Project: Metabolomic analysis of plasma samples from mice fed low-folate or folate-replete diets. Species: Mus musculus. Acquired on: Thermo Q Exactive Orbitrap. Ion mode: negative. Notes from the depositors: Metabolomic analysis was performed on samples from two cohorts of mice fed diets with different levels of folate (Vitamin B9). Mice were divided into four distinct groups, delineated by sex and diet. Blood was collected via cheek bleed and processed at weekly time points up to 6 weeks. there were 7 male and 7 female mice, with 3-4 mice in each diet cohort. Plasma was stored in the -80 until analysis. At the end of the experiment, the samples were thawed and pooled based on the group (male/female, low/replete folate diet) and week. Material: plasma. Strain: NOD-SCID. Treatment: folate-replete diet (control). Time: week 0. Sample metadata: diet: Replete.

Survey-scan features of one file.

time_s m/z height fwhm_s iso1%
106 296.097 1.8e5 5 -
106 508.259 1.7e5 9 -
106 316.123 1.5e5 8 -
106 410.222 1.4e5 9 -
106 270.245 1.3e5 16 -
106 270.216 1.3e5 15 -
106 374.259 1.1e5 11 -
106 337.240 1.0e5 11 -
106 185.082 9.3e4 6 -
107 239.060 3.3e5 15 -
107 368.245 2.7e5 18 -
107 441.088 2.4e5 10 -
107 483.253 2.2e5 18 -
107 610.376 2.0e5 18 -
107 94.069 2.0e5 6 -
107 236.106 2.0e5 26 -
107 125.900 1.7e5 21 -
107 503.302 1.7e5 21 -
107 579.392 1.7e5 23 -
107 370.261 1.4e5 20 -
107 484.329 1.3e5 10 -
107 127.077 8.8e4 8 -
108 223.029 3.6e5 15 -
108 492.311 3.2e5 21 -
108 211.171 3.0e5 14 -
108 292.229 2.9e5 14 -
108 275.006 2.5e5 7 -
108 384.240 2.3e5 10 -
108 252.234 2.3e5 21 -
108 335.224 1.7e5 7 -
108 293.249 1.7e5 18 -
108 723.498 1.5e5 23 -
108 241.073 1.4e5 7 -
108 78.958 1.2e5 17 -
108 483.314 9.4e4 7 -
109 356.246 3.2e5 11 -
109 566.328 3.0e5 20 44
109 228.156 2.4e5 10 -
109 520.342 2.0e5 22 -
109 402.251 2.0e5 15 -
109 338.235 1.5e5 7 -
111 488.279 3.8e5 21 27
111 550.316 3.0e5 20 -
111 197.155 2.8e5 13 -
111 469.366 2.8e5 15 -
111 195.139 2.6e5 13 -
111 267.197 2.5e5 18 -
111 419.258 2.1e5 30 -
111 598.375 2.1e5 21 -
111 471.334 1.9e5 16 -
111 309.208 1.9e5 28 -
111 372.240 1.8e5 15 -
111 348.232 1.8e5 11 -
111 215.166 1.7e5 14 -
111 502.295 1.6e5 15 -
111 496.281 1.6e5 23 -
111 323.224 1.6e5 14 -
111 354.229 1.5e5 14 -
111 498.345 1.4e5 22 -
111 436.284 1.4e5 13 -
111 577.377 1.1e5 10 -
111 457.319 1.1e5 10 -
112 251.166 3.8e5 9 -
112 180.019 3.8e5 24 -
112 327.219 3.7e5 13 -
112 291.627 3.5e5 16 -
112 240.161 3.3e5 8 -
112 213.150 3.1e5 9 -
112 235.164 2.9e5 11 -
112 238.146 2.6e5 8 -
112 360.150 2.4e5 9 -
112 849.608 2.4e5 38 -
112 243.197 2.3e5 14 -
112 269.140 2.2e5 17 -
112 498.264 2.0e5 16 -
112 354.194 1.7e5 18 -
112 504.310 1.6e5 13 -
112 310.203 1.6e5 15 -
112 226.182 1.5e5 23 -
112 564.333 1.5e5 11 -
112 282.209 1.5e5 11 -
112 207.140 1.5e5 10 -
113 183.140 3.0e5 10 -
113 324.219 2.6e5 13 -
113 298.240 2.5e5 8 -
113 608.359 2.5e5 25 -
113 308.224 2.2e5 10 -
113 631.347 1.6e5 21 -
113 94.069 1.6e5 5 -
113 340.250 1.6e5 18 -
113 370.225 1.5e5 13 -
113 300.255 1.3e5 9 -
113 305.225 1.3e5 17 -
113 312.227 1.2e5 25 -
113 568.328 1.2e5 18 -
113 322.204 1.1e5 10 -
113 168.051 9.4e4 6 -
114 461.268 3.8e5 23 32
114 268.229 3.4e5 13 -
114 542.327 3.2e5 23 -
114 374.220 2.5e5 21 -
114 285.208 2.4e5 10 -
114 279.163 2.0e5 24 -
114 351.056 2.0e5 10 -
114 595.291 1.7e5 17 -
114 366.243 1.4e5 12 -
114 250.218 1.3e5 10 -
114 268.192 8.8e4 7 -
115 187.135 2.9e5 24 -
115 540.332 2.7e5 17 -
115 149.098 2.6e5 13 -
115 928.574 2.5e5 16 -
115 149.010 2.2e5 9 -
115 278.917 1.8e5 9 -
115 423.253 1.7e5 13 -
115 166.041 1.6e5 8 -
115 338.199 1.4e5 14 -
116 344.209 3.4e5 10 -
116 287.223 3.3e5 12 -
116 300.182 3.2e5 10 -
116 407.221 2.2e5 21 -
116 485.329 2.0e5 23 -
116 932.605 1.8e5 10 -
116 156.103 1.8e5 30 -
116 952.575 1.4e5 14 -
116 528.295 1.4e5 14 -
116 125.001 1.2e5 21 -
118 578.312 3.3e5 17 37
118 284.224 3.2e5 16 -
118 512.269 2.9e5 16 40
118 261.077 2.8e5 8 -
118 312.219 2.7e5 10 -
118 211.135 2.0e5 23 -
118 156.082 1.7e5 7 -
118 199.135 1.7e5 22 -
118 364.227 1.3e5 9 -
118 490.295 1.3e5 21 -
119 203.129 3.0e5 9 -
119 183.103 2.8e5 17 -
119 363.019 2.4e5 10 -
119 184.135 2.4e5 21 -
119 201.114 2.0e5 22 -
119 455.220 1.7e5 20 -
119 554.349 1.7e5 14 -
119 492.250 1.4e5 18 -
119 300.219 1.2e5 13 -
119 91.066 1.2e5 18 -
119 395.222 1.1e5 9 -
119 502.326 7.6e4 8 -
120 345.229 2.7e5 20 -
120 302.234 2.3e5 15 -
120 177.093 2.0e5 8 -
120 330.193 2.0e5 16 -
120 431.220 1.9e5 25 -
120 484.259 1.6e5 16 -
120 542.347 1.5e5 20 -
120 929.578 1.4e5 14 -
120 165.093 1.2e5 90 -
120 201.133 1.1e5 10 -
120 290.144 1.1e5 5 -
120 370.189 9.6e4 14 -
120 989.665 9.6e4 9 -
121 229.018 3.6e5 8 -
121 256.192 3.4e5 10 -
121 904.575 2.3e5 14 -
121 286.167 2.3e5 14 -
121 351.019 2.1e5 15 -
121 160.019 1.9e5 8 -
121 339.230 1.1e5 6 -
121 272.187 1.0e5 8 -
121 248.974 9.6e4 17 -
121 874.621 9.6e4 21 -
121 297.219 9.2e4 6 -
122 344.245 3.1e5 18 -
122 298.203 2.4e5 12 -
122 303.219 1.9e5 8 -
122 258.208 1.6e5 10 -
122 399.251 1.3e5 15 -
122 227.130 1.2e5 16 -
122 794.561 1.1e5 10 -
122 345.139 1.1e5 5 -
122 153.092 1.1e5 17 -
122 326.198 9.2e4 6 -
122 142.067 8.0e4 5 -
122 208.098 7.8e4 12 -
123 224.130 3.7e5 16 -
123 159.103 3.4e5 15 -
123 347.245 2.2e5 16 -
123 542.309 1.8e5 18 -
123 487.345 1.6e5 12 -
123 119.050 1.5e5 9 -
123 125.900 1.4e5 12 -
123 250.146 1.1e5 7 -
123 415.246 1.0e5 8 -
123 297.048 9.7e4 6 -
123 79.957 8.9e4 12 -
123 107.934 8.3e4 6 -
123 259.192 7.9e4 8 -
124 385.236 3.6e5 9 18
124 346.261 3.1e5 16 30
124 213.093 2.7e5 7 -
124 583.258 2.6e5 8 -
124 344.218 2.2e5 13 -
124 373.152 1.8e5 8 -
124 405.266 1.6e5 12 -
124 231.124 1.4e5 10 -
124 301.203 1.3e5 9 -
124 408.168 1.2e5 8 -
124 153.104 1.0e5 7 -
126 251.141 3.1e5 6 -
126 209.082 2.0e5 7 -
126 303.182 1.9e5 12 -
126 248.093 1.8e5 7 -
126 297.172 1.3e5 23 -
127 238.109 2.8e5 99 -
127 270.172 2.3e5 10 -
127 305.144 2.2e5 6 -
127 168.103 2.1e5 6 -
127 391.287 1.9e5 10 -
127 295.156 1.8e5 9 -
127 225.150 1.5e5 14 -
127 425.232 1.3e5 18 -
127 329.162 9.3e4 8 -
128 187.008 2.6e5 12 -
128 169.088 1.9e5 21 -
128 284.188 1.7e5 8 -
128 229.145 1.4e5 17 -
128 668.402 1.0e5 5 -
129 173.119 3.2e5 10 -
129 329.198 3.2e5 10 -
129 210.114 2.9e5 8 -
129 204.982 1.7e5 12 -
129 279.136 1.5e5 6 -
129 381.205 1.5e5 23 -
129 245.140 1.5e5 10 -
129 275.126 1.4e5 6 -
129 341.210 1.2e5 8 -
129 201.150 1.1e5 7 -
130 345.193 3.1e5 8 -
130 135.009 3.1e5 12 -
130 303.128 2.7e5 6 -
130 303.146 2.4e5 7 -
130 377.271 2.3e5 7 -
130 554.383 2.2e5 5 -
130 109.030 2.1e5 10 -
130 527.084 2.0e5 6 -
130 341.198 1.9e5 15 -
130 211.098 1.5e5 23 -
130 281.161 1.4e5 7 -
130 355.225 1.4e5 16 -
130 362.256 8.9e4 9 -
130 568.364 7.3e4 7 -
130 227.093 6.3e4 21 -
131 225.114 3.8e5 6 -
131 258.172 3.7e5 10 -
131 145.087 3.6e5 6 -
131 359.209 3.5e5 15 -
131 226.146 3.5e5 6 -
131 127.077 3.3e5 6 -
131 357.193 3.2e5 8 -
131 179.036 2.9e5 6 -
131 273.171 2.8e5 6 -
131 385.188 2.7e5 7 -
131 269.680 2.6e5 5 -
131 375.204 2.6e5 6 -
131 331.177 2.4e5 5 -
131 814.075 2.4e5 6 -
131 272.151 2.4e5 9 -
131 270.135 2.3e5 5 -
131 383.173 2.1e5 5 -
131 357.240 2.0e5 3 -
131 199.098 1.9e5 10 -
131 284.151 1.9e5 7 -
131 254.140 1.9e5 7 -
131 154.088 1.9e5 6 -
131 216.125 1.8e5 6 -
131 255.161 1.8e5 23 -
131 163.077 1.8e5 5 -
131 213.114 1.8e5 8 -
131 219.124 1.7e5 6 -
131 274.167 1.7e5 5 -
131 173.082 1.6e5 7 -
131 814.408 1.6e5 5 -
131 197.119 1.6e5 7 -
131 99.009 1.6e5 5 -
131 283.192 1.5e5 7 -
131 372.204 1.5e5 19 -
131 125.097 1.4e5 13 -
131 361.224 1.4e5 13 -
131 257.140 1.2e5 5 -
131 203.093 1.2e5 6 -
131 343.178 1.2e5 6 -
131 207.013 1.0e5 14 -
131 298.167 9.8e4 7 -
131 401.231 9.2e4 7 -
131 255.125 8.7e4 7 -
131 254.104 8.5e4 10 -
131 376.227 8.3e4 7 -
131 215.093 8.1e4 19 -
131 215.129 7.9e4 20 -
131 269.176 7.8e4 14 -
131 327.182 7.8e4 9 -
131 217.109 7.6e4 13 -
133 301.167 3.6e5 5 -
133 189.114 3.0e5 14 -
133 182.046 3.0e5 14 -
133 244.120 3.0e5 7 -
133 357.205 2.9e5 5 -
133 501.324 2.8e5 8 41
133 255.664 2.8e5 6 -
133 149.061 2.7e5 6 -
133 277.112 2.6e5 6 -
133 184.098 2.3e5 16 -
133 241.145 2.2e5 6 -
133 380.258 2.0e5 8 -
133 229.156 1.8e5 9 -
133 271.192 1.6e5 5 -
133 400.235 1.6e5 9 -
133 250.159 1.6e5 6 -
133 163.041 1.4e5 12 -
133 386.219 1.4e5 10 -
133 416.230 1.4e5 5 -
133 299.187 1.3e5 22 -
133 343.225 1.2e5 5 -
133 457.209 1.2e5 5 -
133 339.157 1.1e5 5 -
133 271.156 1.1e5 16 -
133 196.099 1.1e5 13 -
133 197.083 6.5e4 15 -
134 230.140 3.8e5 52 -
134 228.125 3.5e5 60 -
134 236.093 2.7e5 7 -
134 158.119 1.8e5 12 -
134 202.109 1.5e5 12 -
134 400.199 1.4e5 5 -
134 125.900 1.2e5 13 -
134 321.148 9.2e4 11 -
134 213.078 8.3e4 11 -
134 401.183 7.5e4 55 -
134 410.196 7.1e4 11 -
135 215.003 1.7e5 15 -
135 351.159 7.3e4 5 -
135 619.554 6.9e4 5 -
136 498.320 1.6e5 8 -
136 164.072 9.7e4 12 -
137 317.035 8.5e4 11 -
137 181.160 7.1e4 14 -
137 242.050 6.2e4 8 -
138 239.998 1.5e5 13 -
138 293.017 6.9e4 15 -
138 909.470 5.1e4 12 -
138 834.527 3.8e4 12 -
140 138.056 6.9e4 9 -
140 232.024 6.3e4 13 -
140 742.543 5.0e4 33 -
140 143.916 4.8e4 27 -
140 224.093 4.0e4 48 -
141 93.035 3.3e5 6 -
141 132.057 3.6e4 13 -
142 146.025 1.0e5 32 -
142 94.983 7.7e4 15 -
142 167.120 7.7e4 18 -
142 883.540 4.7e4 71 -
142 105.056 4.5e4 21 -
142 213.964 4.5e4 11 -
142 193.109 4.4e4 15 -
142 784.591 4.2e4 34 -
142 81.046 3.9e4 200 -
142 329.192 3.2e4 18 -
143 123.045 3.3e4 14 -
144 172.984 2.9e5 7 -
144 203.002 2.0e5 15 -
144 172.998 1.8e5 15 -
144 185.130 1.4e5 19 -
144 92.984 1.2e5 29 -
144 112.986 1.2e5 15 -
144 172.981 1.0e5 13 -
144 841.550 5.8e4 22 -
144 172.978 5.6e4 11 -
144 102.056 4.7e4 96 -
144 110.025 4.6e4 111 -
144 761.551 4.2e4 40 -
145 185.082 1.6e5 58 -
145 172.933 8.7e4 12 -
145 593.152 3.6e4 6 -
147 125.900 1.1e5 34 -
147 218.998 1.1e5 15 -
147 469.130 8.8e4 15 -
147 191.093 3.2e4 16 -
147 116.036 3.1e4 25 -
148 173.991 3.3e5 14 -
148 188.003 8.1e4 16 -
148 149.001 6.3e4 14 -
148 766.545 4.5e4 57 -
148 206.997 3.8e4 15 -
148 145.051 3.7e4 7 -
148 871.662 3.4e4 8 -
148 164.036 3.4e4 9 -
148 909.970 3.1e4 8 -
149 269.046 2.4e5 18 17
